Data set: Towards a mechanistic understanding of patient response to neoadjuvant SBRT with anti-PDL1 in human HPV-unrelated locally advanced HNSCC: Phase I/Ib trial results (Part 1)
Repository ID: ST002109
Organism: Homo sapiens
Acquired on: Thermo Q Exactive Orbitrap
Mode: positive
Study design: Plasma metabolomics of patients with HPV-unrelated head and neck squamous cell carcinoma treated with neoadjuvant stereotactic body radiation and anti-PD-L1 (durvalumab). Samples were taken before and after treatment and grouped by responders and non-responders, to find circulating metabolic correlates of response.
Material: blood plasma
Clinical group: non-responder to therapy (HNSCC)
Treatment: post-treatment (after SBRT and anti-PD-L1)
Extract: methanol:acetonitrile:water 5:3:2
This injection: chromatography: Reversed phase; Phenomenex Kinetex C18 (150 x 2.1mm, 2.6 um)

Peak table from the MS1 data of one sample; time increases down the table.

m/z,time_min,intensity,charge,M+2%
169.086,4.04,3.3e4,-,-
177.009,4.04,5.6e4,-,-
174.128,4.04,4.1e4,-,-
115.087,4.05,4.1e4,-,-
181.122,4.05,3.8e4,-,-
675.078,4.06,6.3e4,-,-
159.084,4.06,5.7e4,-,-
658.223,4.06,5.6e4,-,-
154.050,4.06,5.2e4,-,-
189.075,4.06,3.6e4,-,-
814.178,4.07,1.4e5,1,-
633.005,4.07,5.0e4,-,-
256.263,4.07,3.7e4,-,-
94.547,4.07,9.5e4,-,-
322.077,4.07,6.1e4,-,-
332.056,4.07,4.6e4,-,-
198.992,4.07,4.0e4,-,-
183.102,4.07,2.9e4,-,-
293.230,4.08,6.7e4,-,-
292.960,4.08,1.1e5,-,-
175.514,4.08,8.5e4,-,-
379.793,4.08,6.5e4,-,-
295.920,4.08,6.1e4,-,-
290.314,4.08,5.6e4,-,-
310.022,4.08,5.5e4,-,-
218.138,4.08,5.3e4,-,-
636.104,4.09,2.5e5,-,-
363.035,4.09,2.2e5,-,-
660.082,4.09,2.1e5,1,-
582.206,4.09,1.9e5,-,-
676.046,4.09,1.6e5,-,-
694.019,4.09,1.4e5,1,53
293.232,4.09,1.4e5,-,-
609.146,4.09,1.3e5,-,-
872.184,4.09,1.3e5,1,-
263.086,4.09,1.3e5,-,-
353.010,4.09,1.1e5,-,-
300.024,4.09,1.1e5,-,-
689.015,4.09,1.0e5,-,-
324.002,4.09,9.6e4,-,-
629.104,4.09,8.0e4,-,-
538.163,4.09,7.9e4,-,-
379.990,4.09,7.7e4,-,-
469.177,4.09,7.6e4,-,-
706.041,4.09,7.3e4,-,-
82.639,4.09,7.0e4,-,-
383.965,4.09,6.8e4,-,-
612.182,4.09,6.6e4,-,-
365.996,4.09,6.3e4,-,-
550.084,4.09,5.7e4,-,-
635.106,4.09,5.6e4,-,-
174.112,4.09,5.6e4,-,-
925.094,4.09,5.1e4,-,-
443.986,4.09,5.1e4,-,-
227.200,4.09,5.1e4,-,-
94.066,4.09,4.7e4,-,-
391.066,4.09,4.7e4,-,-
479.046,4.09,4.6e4,-,-
342.433,4.09,4.1e4,-,-
102.075,4.09,3.9e4,-,-
196.096,4.09,3.9e4,-,-
466.009,4.09,3.9e4,-,-
99.081,4.09,3.7e4,-,-
387.035,4.09,9.9e4,-,-
594.157,4.09,5.9e4,-,-
928.192,4.09,5.0e4,-,-
162.065,4.09,4.8e4,-,-
155.081,4.09,4.7e4,-,-
156.077,4.09,4.5e4,-,-
370.999,4.09,4.3e4,-,-
173.078,4.09,3.8e4,-,-
118.065,4.10,6.6e4,-,-
98.014,4.10,5.4e4,-,-
674.076,4.11,2.6e5,-,-
109.076,4.11,5.3e4,-,-
133.069,4.12,1.0e5,-,-
676.073,4.12,8.0e4,-,-
299.055,4.12,7.5e4,-,-
127.075,4.12,5.6e4,-,-
712.992,4.12,5.4e4,-,-
693.017,4.12,5.1e4,-,-
125.964,4.12,4.0e4,-,-
169.086,4.12,3.9e4,-,-
157.122,4.12,3.6e4,-,-
369.351,4.12,8.3e4,-,-
110.522,4.13,1.3e5,-,-
174.514,4.13,5.7e4,-,-
114.559,4.13,4.9e4,-,-
695.020,4.13,3.8e4,-,-
118.032,4.13,2.9e4,-,-
110.024,4.14,4.5e4,-,-
114.063,4.14,3.8e4,-,-
88.113,4.14,3.3e4,-,-
177.009,4.14,4.4e4,-,-
130.077,4.14,4.3e4,-,-
218.138,4.14,3.3e4,-,-
99.092,4.15,3.6e4,-,-
236.090,4.16,1.3e5,-,-
113.108,4.16,7.4e4,-,-
877.276,4.16,4.1e4,-,-
150.055,4.16,3.8e4,-,-
130.123,4.16,3.8e4,-,-
158.986,4.16,3.7e4,-,-
129.074,4.16,2.9e4,-,-
585.187,4.17,2.3e5,1,-
237.096,4.17,2.0e5,-,-
190.071,4.17,1.7e5,-,-
623.135,4.17,1.5e5,-,-
537.166,4.17,1.2e5,-,-
643.102,4.17,9.9e4,-,-
952.169,4.17,7.9e4,-,-
527.183,4.17,7.3e4,-,-
372.071,4.17,6.9e4,-,-
642.109,4.17,6.8e4,-,-
637.107,4.17,6.1e4,-,-
332.056,4.17,5.8e4,-,-
281.051,4.17,5.6e4,-,-
264.090,4.17,5.3e4,-,-
203.102,4.17,5.2e4,-,-
658.223,4.17,5.1e4,-,-
168.016,4.17,4.8e4,-,-
199.169,4.17,4.8e4,-,-
186.112,4.17,4.1e4,-,-
128.082,4.17,3.9e4,-,-
210.112,4.17,3.6e4,-,-
221.994,4.17,3.3e4,-,-
121.101,4.17,3.2e4,-,-
146.045,4.17,8.6e4,-,-
85.040,4.17,4.1e4,-,-
667.174,4.17,3.7e4,-,-
521.137,4.17,3.4e4,-,-
539.145,4.17,2.8e4,-,-
290.312,4.18,1.5e5,-,-
295.923,4.18,1.4e5,-,-
154.050,4.18,4.6e4,-,-
224.988,4.18,4.2e4,-,-
82.015,4.18,4.1e4,-,-
200.092,4.18,4.0e4,-,-
212.091,4.18,4.0e4,-,-
157.061,4.18,3.4e4,-,-
84.067,4.18,3.6e4,-,-
181.122,4.19,3.3e4,-,-
293.232,4.19,1.0e5,-,-
98.014,4.19,5.7e4,-,-
95.061,4.19,4.2e4,-,-
89.009,4.19,3.6e4,-,-
241.074,4.19,2.9e4,-,-
175.031,4.20,2.2e5,2,-
135.080,4.20,5.3e4,-,-
131.533,4.20,5.2e4,-,-
317.084,4.20,2.1e5,-,-
158.037,4.20,2.1e5,-,-
199.069,4.20,1.3e5,-,-
175.513,4.20,6.1e4,-,-
332.206,4.20,6.1e4,-,-
94.066,4.20,4.8e4,-,-
482.154,4.20,4.2e4,-,-
80.025,4.20,3.8e4,-,-
123.117,4.20,3.6e4,-,-
195.102,4.20,3.6e4,-,-
115.087,4.20,3.6e4,-,-
140.034,4.20,3.3e4,-,-
148.097,4.20,3.2e4,-,-
521.117,4.20,3.1e4,-,-
150.077,4.20,2.9e4,-,-
611.185,4.21,9.1e4,-,-
248.095,4.21,6.8e4,-,-
174.128,4.21,5.5e4,-,-
128.082,4.21,4.1e4,-,-
159.036,4.21,3.7e4,-,-
138.066,4.21,3.7e4,-,-
156.077,4.21,3.5e4,-,-
123.081,4.21,3.4e4,-,-
195.138,4.21,3.1e4,-,-
317.063,4.21,3.0e4,-,-
124.956,4.21,2.7e4,-,-
110.522,4.22,8.6e4,-,-
510.186,4.22,3.9e4,-,-
166.050,4.22,3.8e4,-,-
613.112,4.22,3.6e4,-,-
165.091,4.22,3.0e4,-,-
70.041,4.22,3.2e4,-,-
290.307,4.23,2.1e5,-,-
295.928,4.23,2.1e5,-,-
145.097,4.24,6.1e4,-,-
206.085,4.24,3.9e4,-,-
428.036,4.25,6.0e4,-,-
113.096,4.25,3.3e4,-,-
158.986,4.25,2.9e4,-,-
228.232,4.26,3.9e4,-,-
877.275,4.26,3.8e4,-,-
185.117,4.26,3.2e4,-,-
129.074,4.26,2.9e4,-,-
297.107,4.26,2.4e4,-,-
140.070,4.27,8.7e4,-,-
194.081,4.27,3.9e4,-,-
119.014,4.27,3.1e4,-,-
203.066,4.27,3.0e4,-,-
212.091,4.27,3.0e4,-,-
169.061,4.27,2.7e4,-,-
